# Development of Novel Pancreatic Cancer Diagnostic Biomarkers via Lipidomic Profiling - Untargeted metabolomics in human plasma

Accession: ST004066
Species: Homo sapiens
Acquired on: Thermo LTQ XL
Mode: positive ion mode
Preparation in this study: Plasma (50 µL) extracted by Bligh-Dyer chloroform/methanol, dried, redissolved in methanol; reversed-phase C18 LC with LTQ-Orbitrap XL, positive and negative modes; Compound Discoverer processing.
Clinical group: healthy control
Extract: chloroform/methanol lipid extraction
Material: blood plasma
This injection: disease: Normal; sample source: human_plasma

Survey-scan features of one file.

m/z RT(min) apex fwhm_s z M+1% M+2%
398.239 1.73 9.5e6 17 1 23 -
121.122 1.79 5.9e7 25 1 8 -
103.111 1.79 2.7e7 154 1 7 -
79.075 1.79 6.0e6 117 - - -
217.143 1.89 8.1e5 5 - - -
145.017 2.00 1.5e6 79 - - -
135.101 2.00 1.1e6 64 - - -
157.083 2.01 6.5e5 5 - - -
189.096 2.05 6.8e5 17 - - -
302.143 2.06 6.9e5 14 - - -
316.247 2.06 9.9e5 8 - - -
83.046 2.11 8.6e5 50 - - -
121.122 2.17 5.3e7 11 - - -
205.074 2.17 2.0e6 95 - - -
260.236 2.23 4.2e6 6 - - -
121.122 2.31 4.8e7 2 - - -
199.169 2.32 2.5e6 10 - - -
121.122 2.36 5.0e7 4 - - -
189.096 2.36 7.1e5 11 - - -
121.122 2.45 4.7e7 8 - - -
245.174 2.53 8.5e5 3 - - -
274.273 2.64 8.8e5 4 - - -
121.122 2.67 5.5e7 80 - - -
302.143 2.69 1.3e6 32 - - -
288.289 2.81 1.9e6 9 - - -
378.263 2.83 1.3e6 5 - - -
259.190 2.87 2.5e7 7 1 15 -
185.116 2.87 2.1e6 7 - - -
276.216 2.87 2.0e6 6 - - -
281.171 2.87 9.4e6 7 1 14 -
279.158 2.94 2.2e7 47 1 17 -
301.140 2.94 9.3e6 21 1 17 -
205.085 2.94 5.3e6 37 - - -
260.236 2.94 3.8e6 5 - - -
149.023 2.94 2.5e6 21 - - -
393.310 3.06 2.8e7 5 1 25 -
415.292 3.06 1.4e6 5 - - -
288.289 3.08 1.6e6 6 - - -
290.283 3.11 3.5e6 7 - - -
358.293 3.13 1.5e6 3 - - -
279.231 3.15 2.8e6 5 - - -
319.223 3.16 2.1e6 5 - - -
327.231 3.22 2.8e6 10 - - -
199.169 3.27 8.6e7 5 1 13 -
287.221 3.27 5.9e7 5 1 18 -
309.202 3.27 2.7e7 7 1 17 -
304.247 3.27 2.5e7 6 1 17 -
111.116 3.27 1.9e7 5 - - -
302.143 3.37 1.1e6 19 - - -
281.171 3.37 1.0e6 21 - - -
468.307 3.48 1.7e6 5 - - -
542.322 3.49 2.1e6 4 - - -
303.231 3.54 1.4e6 3 - - -
343.223 3.54 9.2e5 2 - - -
494.322 3.61 2.8e6 5 - - -
568.337 3.72 3.0e6 4 1 29 -
316.320 3.72 9.4e5 9 - - -
544.338 3.74 1.7e6 5 - - -
520.338 3.77 1.1e7 5 1 25 -
303.231 3.81 8.3e5 2 - - -
288.267 3.88 1.4e6 5 - - -
214.252 3.88 9.6e5 6 - - -
327.231 3.89 4.2e6 4 1 20 -
344.257 3.89 3.5e6 3 - - -
349.212 3.89 2.4e6 3 - - -
518.319 3.93 1.3e6 12 - - -
498.343 3.96 1.1e6 6 - - -
496.337 3.99 2.7e7 7 1 26 -
230.247 4.04 3.3e6 14 - - -
522.353 4.07 9.2e6 5 1 27 -
544.335 4.08 1.1e6 3 - - -
318.314 4.12 9.6e5 8 - - -
279.158 4.15 8.6e6 23 1 16 -
301.140 4.15 2.9e6 21 - - -
343.319 4.15 2.3e6 10 - - -
205.085 4.15 1.7e6 23 - - -
316.320 4.15 1.0e6 5 - - -
326.312 4.15 8.6e5 7 - - -
480.343 4.16 2.3e6 4 - - -
365.301 4.16 1.2e6 11 - - -
325.309 4.19 4.1e6 13 - - -
256.262 4.19 3.9e6 4 - - -
510.353 4.20 1.6e6 5 - - -
482.358 4.24 2.7e6 4 - - -
282.278 4.27 2.4e6 4 - - -
270.278 4.29 9.1e5 2 - - -
228.231 4.29 4.4e6 4 - - -
524.368 4.30 3.1e6 4 1 26 -
346.273 4.30 1.3e6 3 - - -
353.265 4.31 1.4e6 4 - - -
283.273 4.37 1.9e6 3 - - -
284.293 4.37 6.4e5 2 - - -
379.280 4.37 1.6e6 3 - - -
374.325 4.37 1.2e6 2 - - -
546.351 4.39 4.6e6 4 1 26 -
524.368 4.41 1.5e7 5 1 28 4
298.309 4.48 4.5e6 4 1 18 -
242.247 4.53 1.1e6 3 - - -
281.171 4.53 5.2e5 4 - - -
270.278 4.54 5.4e6 3 1 16 -
301.140 4.54 2.5e6 12 - - -
306.276 4.63 1.6e6 2 - - -
325.309 4.63 7.3e5 3 - - -
413.264 4.64 9.5e6 7 1 25 -
284.293 4.64 4.2e6 3 - - -
149.023 4.65 1.8e6 8 - - -
391.282 4.65 2.4e7 6 1 25 -
424.340 4.66 1.4e6 11 - - -
473.315 4.69 1.4e6 3 - - -
371.314 4.70 3.1e6 8 - - -
510.390 4.70 2.4e6 3 - - -
310.309 4.70 2.4e6 3 - - -
393.296 4.71 1.1e6 2 - - -
381.296 4.73 7.6e5 3 - - -
312.325 4.73 2.4e6 4 - - -
298.309 4.75 1.5e6 3 - - -
256.262 4.77 1.9e7 4 1 18 -
281.171 4.80 4.6e5 2 - - -
244.262 4.81 7.6e5 8 - - -
199.168 4.81 5.4e5 19 - - -
104.114 4.81 5.0e5 21 - - -
336.325 4.82 7.1e5 3 - - -
311.304 4.84 3.1e6 4 1 20 -
195.035 4.85 4.9e5 19 - - -
135.101 4.88 3.0e5 4 - - -
325.309 4.90 3.5e5 2 - - -
326.340 4.94 8.5e6 4 1 23 -
270.278 5.01 1.5e6 3 - - -
298.309 5.02 6.3e6 4 1 21 -
320.291 5.02 9.2e5 3 - - -
774.562 5.02 3.9e5 2 - - -
352.356 5.04 7.1e5 4 - - -
209.051 5.04 3.0e5 3 - - -
312.325 5.06 4.3e5 3 - - -
822.560 5.10 3.5e5 3 - - -
360.322 5.15 2.9e6 5 1 21 -
338.340 5.15 1.8e7 5 1 23 -
435.358 5.15 1.2e7 5 1 25 -
457.340 5.15 2.5e6 5 1 25 -
323.233 5.15 9.1e5 4 - - -
407.384 5.21 1.9e6 14 - - -
340.356 5.24 3.1e6 4 1 23 -
366.321 5.24 9.2e5 4 - - -
149.022 5.24 6.0e5 35 - - -
391.282 5.24 5.9e5 14 - - -
284.293 5.27 2.3e7 5 1 20 -
280.161 5.27 8.8e5 36 - - -
445.366 5.28 6.3e5 3 - - -
298.309 5.33 8.0e5 4 - - -
340.319 5.34 5.4e5 6 - - -
199.168 5.36 3.7e5 9 - - -
301.140 5.37 3.1e6 37 1 16 -
281.171 5.37 7.1e5 36 - - -
195.035 5.39 4.8e5 58 - - -
104.114 5.39 3.4e5 7 - - -
308.293 5.52 9.5e5 4 - - -
400.340 5.53 8.6e5 18 - - -
209.051 5.53 3.9e5 14 - - -
431.350 5.58 1.6e6 4 - - -
453.332 5.58 6.0e5 3 - - -
469.363 5.59 5.8e5 3 - - -
429.371 5.60 2.5e6 5 1 28 -
242.283 5.64 5.1e6 15 1 17 -
302.143 5.66 4.6e5 8 - - -
675.541 5.71 1.7e6 5 1 36 -
258.278 5.76 2.7e7 27 1 18 1
701.556 5.84 2.0e6 5 1 40 -
442.352 5.84 1.9e6 5 1 24 -
83.046 5.90 5.9e5 62 - - -
302.143 5.90 4.6e5 12 - - -
426.356 5.92 6.2e5 20 - - -
536.429 5.92 4.3e5 5 - - -
429.370 5.95 7.3e5 5 - - -
149.022 5.95 4.9e5 14 - - -
209.051 5.95 4.8e5 36 - - -
689.557 6.01 6.7e5 4 - - -
185.092 6.05 4.2e5 28 - - -
368.350 6.05 3.5e5 5 - - -
143.045 6.05 3.2e5 13 - - -
780.552 6.11 7.6e5 7 1 50 -
281.171 6.18 2.3e5 4 - - -
135.101 6.19 1.9e5 8 - - -
149.022 6.21 2.0e5 4 - - -
782.567 6.22 2.6e5 3 - - -
756.551 6.22 2.3e5 3 - - -
663.451 6.25 4.9e5 5 1 46 -
703.572 6.28 2.3e6 6 1 41 10
806.565 6.36 5.3e5 7 1 47 -
301.140 6.43 3.1e5 10 - - -
379.352 6.46 2.7e6 7 1 22 -
782.567 6.49 6.8e5 6 1 45 -
758.566 6.56 9.2e5 11 1 47 -
760.572 6.60 1.1e5 5 - - -
195.035 6.69 2.8e5 13 - - -
83.046 6.70 5.6e5 36 - - -
209.051 6.70 3.5e5 14 - - -
272.293 6.70 3.0e5 11 - - -
494.563 6.70 2.7e5 8 - - -
259.281 6.71 5.4e5 12 - - -
185.092 6.71 4.5e5 13 - - -
